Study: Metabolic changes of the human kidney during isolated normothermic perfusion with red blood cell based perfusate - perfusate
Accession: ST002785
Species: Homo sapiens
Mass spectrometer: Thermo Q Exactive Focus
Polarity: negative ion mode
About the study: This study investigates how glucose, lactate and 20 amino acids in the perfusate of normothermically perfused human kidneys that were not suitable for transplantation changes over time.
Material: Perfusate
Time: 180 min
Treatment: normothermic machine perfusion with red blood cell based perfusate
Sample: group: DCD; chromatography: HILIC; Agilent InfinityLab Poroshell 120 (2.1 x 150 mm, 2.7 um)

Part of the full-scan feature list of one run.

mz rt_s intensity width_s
161.913 19 1.2e7 2
115.921 19 4.9e6 2
121.029 19 1.5e6 1
185.061 19 1.4e6 1
213.056 19 1.3e6 1
305.082 19 1.0e6 1
159.919 19 6.1e5 2
151.040 19 5.3e5 2
106.926 19 5.3e5 2
229.050 19 5.1e5 1
163.912 19 3.3e5 1
165.935 19 3.1e5 1
108.922 19 3.1e5 2
197.061 19 2.9e5 1
116.928 19 9.8e7 2
248.973 19 4.7e7 2
216.854 19 3.6e7 2
134.895 19 1.3e7 8
316.779 19 1.2e7 2
117.928 19 1.1e7 2
217.854 19 7.9e6 2
212.075 19 7.0e6 73
107.923 19 5.2e6 2
114.934 19 4.8e6 2
416.704 19 4.7e6 2
214.859 19 3.5e6 2
118.927 19 3.0e6 2
158.939 19 2.6e6 4
399.701 19 2.2e6 2
218.852 19 2.0e6 2
314.784 19 1.8e6 2
215.846 19 1.3e6 2
108.423 19 1.3e6 2
516.629 19 1.1e6 2
414.709 19 8.8e5 2
99.926 19 7.5e5 2
499.627 19 6.2e5 2
149.108 19 6.2e5 12
159.939 19 5.1e5 7
199.851 19 5.0e5 2
404.014 19 4.7e5 6
397.707 19 4.3e5 2
500.627 19 4.0e5 2
185.925 19 3.8e5 2
162.893 19 3.7e5 3
215.859 19 3.6e5 2
123.902 19 3.2e5 3
183.934 19 2.9e5 11
160.893 19 2.9e5 3
234.820 20 4.1e6 3
136.892 20 3.6e6 9
186.104 20 2.2e6 419
236.817 20 1.3e6 3
135.895 20 1.3e6 8
235.820 20 8.7e5 3
232.825 20 4.4e5 3
149.072 20 4.3e5 2
214.135 20 3.3e5 72
256.846 20 3.1e5 5
237.817 20 3.0e5 3
200.119 20 6.3e5 554
394.756 20 3.1e5 5
214.071 20 2.9e5 73
132.900 20 7.4e5 8
182.093 21 9.8e5 70
160.935 21 1.1e6 11
213.078 21 6.9e5 73
294.831 22 1.7e6 9
94.980 26 1.6e6 74
82.030 32 2.2e6 73
166.054 35 4.4e5 3
194.906 38 2.7e6 66
195.906 38 4.2e5 66
166.054 44 4.5e5 14
133.077 51 4.1e5 71
166.054 62 4.1e5 13
239.067 62 9.0e5 4
246.950 62 2.9e5 4
259.028 65 6.9e5 3
230.997 66 5.3e6 4
265.148 67 9.2e5 4
339.199 68 1.3e6 4
325.184 69 2.5e6 4
187.007 69 4.0e6 3
311.168 69 2.4e6 4
297.153 70 5.8e5 4
155.874 73 3.0e5 5
206.942 75 3.1e5 72
161.987 76 9.3e5 3
313.078 78 4.4e6 7
115.007 78 1.4e6 71
112.986 78 4.5e5 86
205.160 78 3.9e5 15
396.348 79 6.4e5 12
207.103 79 1.3e6 3
240.059 80 1.3e6 13
285.207 80 5.2e5 5
230.997 83 2.7e6 15
224.062 83 1.5e6 8
181.992 83 6.0e5 3
151.040 83 3.0e5 12
225.062 85 1.9e6 6
171.139 86 4.0e6 7
327.233 86 4.1e5 6
303.233 86 2.5e6 5
123.056 88 3.4e5 72
187.007 88 2.2e6 13
109.041 88 6.3e5 72
138.013 88 5.6e5 75
371.066 88 4.5e5 8
283.264 89 3.8e7 4
281.248 89 3.0e7 4
239.060 89 9.7e6 13
279.233 89 9.1e6 4
165.041 89 6.9e6 9
223.028 89 3.0e6 7
297.047 89 1.1e6 6
241.056 89 9.1e5 13
269.248 89 8.6e5 3
161.987 89 6.2e5 10
304.236 89 4.7e5 5
305.248 89 4.3e5 5
309.280 89 3.8e5 5
379.252 89 3.6e5 3
230.013 89 3.4e5 6
377.236 89 3.1e5 4
255.233 89 5.6e7 3
149.072 89 8.2e5 19
163.088 89 7.6e5 72
373.045 89 7.4e5 5
315.254 89 6.7e5 3
166.040 89 6.7e5 9
241.039 89 5.9e5 6
351.220 89 5.4e5 2
224.027 89 3.5e5 6
447.064 89 3.5e5 5
349.074 89 3.2e5 5
144.045 89 3.1e5 10
300.025 89 2.9e5 3
343.285 89 2.8e5 3
243.899 89 6.5e5 2
149.009 89 4.7e5 8
277.144 90 1.2e7 2
299.026 90 1.6e6 4
241.217 90 8.2e5 3
350.359 90 6.9e5 2
510.611 90 3.5e5 2
254.371 90 1.0e8 2
253.365 90 2.3e7 2
314.392 90 3.5e6 2
252.359 90 3.1e6 2
227.202 90 2.3e6 2
199.170 90 1.7e6 2
225.008 90 1.1e6 4
297.243 90 7.3e5 2
313.386 90 6.6e5 2
300.376 90 6.3e5 2
509.749 90 5.5e5 1
336.374 90 4.1e5 2
151.051 90 3.4e5 22
185.155 90 3.1e5 4
251.352 90 2.9e5 2
157.123 90 3.7e6 3
293.176 90 1.5e6 2
249.113 90 5.3e5 2
595.494 90 5.2e5 2
593.478 90 3.9e5 2
171.103 90 3.5e5 3
311.223 90 3.2e5 2
467.374 90 2.8e5 2
129.056 91 5.2e6 16
416.156 91 4.1e5 4
166.054 91 1.1e6 17
286.078 91 1.9e6 14
165.019 92 1.2e6 13
348.095 92 2.9e5 17
166.984 93 2.9e5 21
108.996 93 2.9e5 18
346.099 94 4.6e6 16
84.009 94 4.4e5 16
155.874 95 5.6e5 16
157.872 96 3.3e5 16
141.017 97 7.5e6 22
353.160 97 2.9e6 7
133.051 98 2.8e5 17
159.102 101 1.2e6 8
146.966 103 2.4e6 26
243.899 104 1.5e6 7
245.895 104 5.5e5 7
216.880 106 6.4e5 7
134.865 106 4.3e5 23
189.861 106 6.4e5 7
191.858 106 5.3e5 7
218.876 106 3.3e5 7
134.895 113 1.6e7 8
136.892 113 4.7e6 8
135.895 113 1.6e6 8
132.900 113 8.8e5 8
137.892 114 3.8e5 8
117.004 115 4.7e5 86
